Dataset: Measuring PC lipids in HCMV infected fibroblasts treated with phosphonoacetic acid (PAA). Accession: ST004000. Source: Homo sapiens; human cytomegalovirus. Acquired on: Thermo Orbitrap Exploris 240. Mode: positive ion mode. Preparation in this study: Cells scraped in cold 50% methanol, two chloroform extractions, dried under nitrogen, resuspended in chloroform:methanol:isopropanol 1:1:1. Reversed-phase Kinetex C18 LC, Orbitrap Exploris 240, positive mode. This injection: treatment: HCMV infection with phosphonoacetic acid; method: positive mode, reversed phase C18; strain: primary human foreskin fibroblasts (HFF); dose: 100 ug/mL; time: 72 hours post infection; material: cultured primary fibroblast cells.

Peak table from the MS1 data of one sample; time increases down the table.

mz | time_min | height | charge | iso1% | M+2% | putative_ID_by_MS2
738.7122 | 12.77 | 2.9e6 | 1 | 55 | - |
780.7590 | 12.77 | 2.0e6 | 1 | 57 | 15 |
930.8481 | 12.77 | 1.7e6 | 1 | 69 | - |
1375.2964 | 12.77 | 1.1e6 | 1 | 85 | 54 |
701.6205 | 12.79 | 2.4e6 | 1 | 49 | 13 |
752.7278 | 12.79 | 1.7e6 | 1 | 50 | - |
766.7435 | 12.79 | 1.2e6 | 1 | 57 | 17 |
772.6966 | 12.83 | 1.4e6 | 1 | 56 | 18 |
722.6808 | 12.90 | 1.4e6 | 1 | 62 | 18 | CE 22:2, C49H84O2 [M+NH4]+
880.8326 | 12.96 | 1.5e6 | 1 | 66 | 19 | TG 52:0, C55H106O6 [M+NH4]+
790.7435 | 13.03 | 1.0e6 | 1 | 49 | 17 |
906.8482 | 13.04 | 2.6e6 | 1 | 61 | 22 | TG 54:1, C57H108O6 [M+NH4]+
748.6966 | 13.04 | 2.1e6 | 1 | 66 | 20 | CE 24:3, C51H86O2 [M+NH4]+
990.9415 | 13.04 | 1.2e6 | 1 | 75 | 23 |
932.8637 | 13.09 | 1.6e6 | 1 | 65 | 23 | TG 56:2, C59H110O6 [M+NH4]+
774.7122 | 13.16 | 1.3e6 | 1 | 53 | 20 |
369.3515 | 13.24 | 3.0e6 | 1 | 27 | 4 | C27H45+
766.7435 | 13.24 | 1.2e6 | 1 | 60 | 20 |
808.7903 | 13.24 | 9.5e5 | 1 | 64 | 19 |
724.6965 | 13.25 | 2.0e6 | 1 | 55 | 16 | CE 22:1, C49H86O2 [M+NH4]+
750.7121 | 13.35 | 1.6e6 | 1 | 57 | 14 |
934.8795 | 13.43 | 1.1e6 | 1 | 71 | 28 |
776.7278 | 13.48 | 2.5e6 | 1 | 62 | 20 |
960.8949 | 13.48 | 1.8e6 | 1 | 65 | 24 | TG 58:2, C61H114O6 [M+NH4]+
818.7748 | 13.48 | 1.0e6 | 1 | 56 | - |
986.9105 | 13.54 | 1.1e6 | 1 | 86 | 30 | TG 60:3, C63H116O6 [M+NH4]+
794.7747 | 13.67 | 3.5e6 | 1 | 62 | 20 |
369.3515 | 13.69 | 6.3e6 | 1 | 29 | 4 |
752.7278 | 13.69 | 5.9e6 | 1 | 57 | 17 | CE 24:1, C51H90O2 [M+NH4]+
836.8217 | 13.69 | 2.2e6 | 1 | 66 | 20 |
757.6832 | 13.69 | 2.0e6 | 1 | 60 | 14 |
808.7903 | 13.69 | 1.9e6 | 1 | 55 | 18 |
822.8058 | 13.69 | 1.4e6 | 1 | 59 | 21 |
778.7435 | 13.77 | 2.0e6 | 1 | 61 | 16 |
962.9107 | 13.80 | 1.8e6 | 1 | 67 | 25 | TG 58:1, C61H116O6 [M+NH4]+
988.9262 | 13.85 | 2.2e6 | 1 | 74 | 28 | TG 60:2, C63H118O6 [M+NH4]+
1073.0201 | 13.85 | 1.0e6 | 1 | 85 | 30 |
1030.9733 | 13.85 | 9.4e5 | 1 | 67 | - |
1014.9420 | 13.91 | 1.2e6 | 1 | 72 | 30 | TG 62:3, C65H120O6 [M+NH4]+
369.3516 | 14.10 | 8.5e6 | 1 | 30 | 4 | C27H45+
780.7591 | 14.10 | 8.0e6 | 1 | 55 | 16 |
822.8061 | 14.10 | 3.6e6 | 1 | 65 | 24 |
864.8531 | 14.10 | 2.7e6 | 1 | 69 | 26 |
785.7146 | 14.10 | 2.1e6 | 1 | 58 | 16 |
836.8217 | 14.10 | 2.1e6 | 1 | 61 | 27 |
850.8373 | 14.10 | 1.7e6 | 1 | 65 | 21 |
990.9421 | 14.17 | 1.6e6 | 1 | 78 | 29 | TG 60:1, C63H120O6 [M+NH4]+
1016.9577 | 14.20 | 1.4e6 | 1 | 71 | 34 | TG 62:2, C65H122O6 [M+NH4]+
782.7748 | 14.47 | 9.8e5 | 1 | 42 | 12 |
824.8216 | 14.47 | 9.6e5 | 1 | 58 | 14 |
866.8684 | 14.47 | 9.5e5 | 1 | 70 | 18 |
369.3516 | 14.49 | 3.7e6 | 1 | 31 | 4 | C27H45+
808.7904 | 14.51 | 1.7e6 | 1 | 55 | 20 |
256.1842 | 17.81 | 2.5e6 | - | - | - |
209.2012 | 20.79 | 1.7e6 | - | - | - |
296.2154 | 21.11 | 1.1e6 | - | - | - | C16H30N3S+
513.8423 | 21.61 | 1.1e6 | 1 | 18 | - |
413.2662 | 22.04 | 5.8e6 | 1 | 26 | 4 |
429.2401 | 22.12 | 1.8e6 | 1 | 28 | 3 |
513.8424 | 24.23 | 1.7e6 | - | - | - |
256.2634 | 27.04 | 2.2e7 | 1 | 17 | 2 |
284.2947 | 27.24 | 1.7e7 | 1 | 20 | 2 |
339.3451 | 27.34 | 1.3e6 | - | - | - |
256.1842 | 27.37 | 1.1e6 | - | - | - |
338.3417 | 27.42 | 5.4e6 | - | - | - |
800.5940 | 27.44 | 1.2e6 | - | - | - |
464.3732 | 27.45 | 2.6e7 | - | - | - | C28H50NO4+
479.3923 | 27.45 | 1.5e7 | 1 | 19 | - |
429.2401 | 27.47 | 7.5e6 | - | - | - |
819.5168 | 27.47 | 2.9e6 | 1 | 49 | - |
261.1484 | 27.47 | 1.1e6 | - | - | - |
391.2843 | 27.50 | 1.6e8 | 1 | 26 | 4 |
492.4045 | 27.50 | 6.0e7 | 1 | 33 | 6 |
478.3889 | 27.50 | 4.7e7 | - | - | - | C29H52NO4+
450.3576 | 27.50 | 4.0e7 | 1 | 30 | 5 | C27H48NO4+
279.1590 | 27.50 | 8.8e6 | 1 | 21 | - |
465.3767 | 27.50 | 7.6e6 | 1 | 18 | - |
435.3216 | 27.50 | 3.7e6 | 1 | 29 | - |
506.3838 | 27.50 | 1.6e6 | 1 | 40 | - |
803.5430 | 27.52 | 2.8e7 | 1 | 51 | 15 |
413.2661 | 27.52 | 2.6e7 | 1 | 25 | 5 |
798.5876 | 27.52 | 7.5e6 | 1 | 42 | - |
371.3155 | 27.52 | 2.1e6 | - | - | - | Di(2-ethylhexyl) adipate, C22H42O4 [M+H]+
430.2432 | 27.52 | 2.1e6 | - | - | - |
576.4174 | 27.61 | 1.4e6 | 1 | 32 | - |
489.3126 | 27.61 | 1.2e6 | 1 | 31 | - | C29H46O4P+
590.4330 | 27.63 | 1.7e6 | 1 | 32 | 13 |
366.3730 | 27.71 | 4.3e6 | 1 | 23 | - |
467.8369 | 28.83 | 2.5e6 | 1 | 11 | - |
439.8057 | 28.83 | 1.8e6 | - | - | - |
453.8577 | 28.83 | 1.5e6 | 1 | 13 | - |
481.8168 | 28.83 | 1.4e6 | 1 | 23 | 41 |
481.8890 | 28.83 | 1.3e6 | 1 | 10 | - |
408.7872 | 28.83 | 1.1e6 | 1 | 9 | 12 |
467.8012 | 28.83 | 9.8e5 | 1 | 14 | 36 |
513.8424 | 28.85 | 3.2e6 | 1 | 16 | 4 |
485.8112 | 28.85 | 2.3e6 | 1 | 14 | 6 |
471.7956 | 28.85 | 1.7e6 | 1 | 11 | - |
453.7849 | 28.85 | 1.2e6 | 1 | 12 | - |
